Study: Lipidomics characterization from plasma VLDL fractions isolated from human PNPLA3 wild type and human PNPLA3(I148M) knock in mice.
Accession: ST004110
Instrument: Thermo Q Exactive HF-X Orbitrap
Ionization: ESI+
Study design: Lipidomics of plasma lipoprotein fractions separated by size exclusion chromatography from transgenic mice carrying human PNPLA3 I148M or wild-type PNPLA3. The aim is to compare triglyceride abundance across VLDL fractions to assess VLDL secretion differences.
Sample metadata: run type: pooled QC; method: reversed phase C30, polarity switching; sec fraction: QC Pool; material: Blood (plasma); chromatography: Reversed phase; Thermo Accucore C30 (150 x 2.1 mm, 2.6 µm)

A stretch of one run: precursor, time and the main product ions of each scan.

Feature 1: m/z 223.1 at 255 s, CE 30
strong (>30%): 223.1 223.1 97.4 83.1 130.0 144.9 106.8 119.3 60.4 180.9 62.8 68.0 120.1 60.4 113.9 53.0 112.7 126.0 67.9 57.3 83.1 105.7 82.0 104.3 66.2 120.3 59.7 91.4

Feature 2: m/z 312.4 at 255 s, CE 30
strong (>30%): 223.1 301.5 94.0 67.2 232.8 51.2 91.1 60.6 61.0 65.8 197.8 122.4 139.3 93.8 111.7 60.2 166.3 60.3

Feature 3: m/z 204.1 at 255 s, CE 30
strong (>30%): 70.8 148.1 121.2 77.2 87.9 74.1 67.7 117.1 101.9 100.1 62.7 65.4 195.1 102.7 62.9 154.0 62.8 65.4 90.1 65.3

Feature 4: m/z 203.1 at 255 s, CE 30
strong (>30%): 65.4 62.8 74.0 61.9 61.3 92.7 59.3 68.1 88.4 119.4 61.9 127.2 73.3 65.4 101.6 84.5

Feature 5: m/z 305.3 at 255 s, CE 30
strong (>30%): 221.9 221.9 301.5 102.1 150.1 84.4
medium (5-30%): 60.5 62.8 244.2 118.2 69.7 159.7 53.3 73.1 129.9 77.2 62.9 59.3 77.3 74.0 302.3 59.9 50.5 52.0 54.0 56.4

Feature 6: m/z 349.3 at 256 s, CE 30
strong (>30%): 222.6 301.5 63.4 151.3 222.6 244.2 308.4 142.0 73.3 105.7 65.6 108.8
medium (5-30%): 81.4 57.4 55.1 117.9 74.6 66.0 131.4 89.2 111.8 101.9 88.1 52.0

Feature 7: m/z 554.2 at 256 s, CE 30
strong (>30%): 222.8 222.8 68.0 150.3 301.5 502.0 543.6 68.1 71.0 105.6 65.4 269.9 62.9 374.5 80.6 73.9 248.9 138.3 382.3 108.3 99.0 194.4 78.6 77.3 91.0 201.7 231.4 62.0

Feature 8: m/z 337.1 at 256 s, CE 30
strong (>30%): 222.4 301.5 301.5 221.1
medium (5-30%): 115.3 113.0 62.2 77.3 190.5 163.4 123.5 77.8 136.5 72.9 295.6 74.2 324.8 62.8 81.9 50.9 78.7

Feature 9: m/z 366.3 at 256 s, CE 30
strong (>30%): 221.9
medium (5-30%): 301.5 67.3 70.8 119.1 317.8 89.1 224.4 95.0 71.0 318.4 110.9 74.0 74.2 60.0

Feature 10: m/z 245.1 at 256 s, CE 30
strong (>30%): 221.2 221.2
medium (5-30%): 56.6 102.1 62.9 50.8 155.6 97.3 66.1 107.7 58.8 65.6

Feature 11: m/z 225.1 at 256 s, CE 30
strong (>30%): 224.9 124.1 68.6 122.5 150.5 81.5 108.4 108.4 125.9 100.7 97.7 174.6 58.6 145.5 77.9

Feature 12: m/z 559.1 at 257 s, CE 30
strong (>30%): 224.2 242.5 341.6 203.0 88.6 77.1 140.0 50.8 190.7 190.5 84.2 322.1 59.5 87.9 246.7 58.4 63.0 199.0 65.2 53.1 54.9 51.1

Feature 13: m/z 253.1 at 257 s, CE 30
strong (>30%): 223.5 70.9 52.4 91.3 104.1
medium (5-30%): 93.2 173.3 78.6 62.8 151.7 54.0 217.6 126.0 65.3

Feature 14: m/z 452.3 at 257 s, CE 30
strong (>30%): 221.0 301.5
medium (5-30%): 77.3 295.2 351.7 269.3 71.0 191.0 73.9 77.2 97.2 168.2 65.4 85.5 88.3 182.7 106.7 64.1 87.8 77.3 77.3

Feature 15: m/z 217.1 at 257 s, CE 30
strong (>30%): 68.0 174.1 73.8 74.0 79.6 68.2 54.5 77.2 65.3 149.4 65.3 68.0 62.8 111.8 68.2 102.3 55.6 77.3 61.5 68.1 108.3

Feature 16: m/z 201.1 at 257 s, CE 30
strong (>30%): 84.5 71.0 68.1 68.0 102.0 65.4 65.4 101.3 124.2 113.2 83.9 61.5 52.9

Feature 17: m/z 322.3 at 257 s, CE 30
strong (>30%): 225.6 62.7 225.6 209.3 143.0 65.3 203.8 177.9 65.3 77.1 222.7 61.2 92.5 52.0 80.6 62.5 66.0 63.6 65.3 62.8 62.9

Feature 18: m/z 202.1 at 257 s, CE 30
strong (>30%): 68.0 78.2 65.3 77.2 73.9 65.3 80.6 65.2 138.1 129.3 55.4 91.1 50.7 65.2 117.7 53.4

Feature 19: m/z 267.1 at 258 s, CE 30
strong (>30%): 220.9
medium (5-30%): 102.1 65.5 134.7 94.3 65.5 80.8 71.1 51.9 104.8 60.5 50.2

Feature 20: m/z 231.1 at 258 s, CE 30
strong (>30%): 224.8 70.9 127.6 71.0 77.3 62.9 166.8 113.3 65.4 65.3 65.3 77.2 89.4

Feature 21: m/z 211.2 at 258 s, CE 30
strong (>30%): 182.7 74.7 84.8 108.3 123.0 68.6 108.9 115.3 88.4 151.4 89.3 60.9 121.6 138.9 129.2 63.4 54.3 54.1

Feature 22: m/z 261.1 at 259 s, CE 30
strong (>30%): 222.4 222.4 80.7 84.5 70.9 74.0 169.9 58.2 123.6 251.0 56.1 62.9 52.7 53.4 112.4 110.4 61.1 62.8 50.9

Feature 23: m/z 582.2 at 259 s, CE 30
strong (>30%): 224.6 224.5 66.1 88.6 62.7 563.3 431.7 62.7 141.5 58.3 79.0 80.7 351.1 80.6 97.0 205.1 95.5 97.1 62.6 113.9 303.1 51.2 324.3 68.0 80.2 173.1 116.7 77.2

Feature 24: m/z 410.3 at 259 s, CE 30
strong (>30%): 221.9 301.5 221.9
medium (5-30%): 408.1 93.0 225.1 108.6 51.0 79.2 75.7 221.9 106.1 197.3 96.9 134.5 69.4 226.6 201.5 54.0 52.8 57.5

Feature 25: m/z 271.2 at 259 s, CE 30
strong (>30%): 221.5 221.4 77.3
medium (5-30%): 239.5 98.3 99.6 84.6 89.5 88.4 127.3 216.2 135.7 58.8 60.3 54.1

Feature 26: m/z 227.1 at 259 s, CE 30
strong (>30%): 225.2 62.7 88.1 92.4 62.8 144.5 56.3 72.4 68.0 57.5 147.4 68.0 84.8 65.3 56.3 67.9 57.7 102.9 77.1 57.1

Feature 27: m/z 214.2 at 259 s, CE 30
strong (>30%): 65.4 123.7 165.3 122.4 73.6 174.3 174.6 54.4 93.4 60.5 62.8 55.5 204.8 76.5 98.1 77.3 65.1

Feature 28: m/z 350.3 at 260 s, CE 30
strong (>30%): 224.6 65.3 62.9 88.3 65.3 288.6 65.4 84.3
medium (5-30%): 68.0 65.8 56.0 52.2 52.1

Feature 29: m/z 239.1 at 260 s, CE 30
strong (>30%): 222.9 222.9 68.0 132.9 206.9 68.1 153.5 52.9 76.5 84.2 183.4 68.1 77.3 73.9 89.8 206.5 60.4 77.2 62.8 52.0 60.1

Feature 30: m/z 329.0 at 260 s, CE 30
strong (>30%): 220.9
medium (5-30%): 301.5 68.1 70.9 55.7 80.8 132.2 100.3 84.6 141.5 70.9 92.8 140.4 71.0 121.7 172.6 88.4 126.9 82.9 57.4 87.8
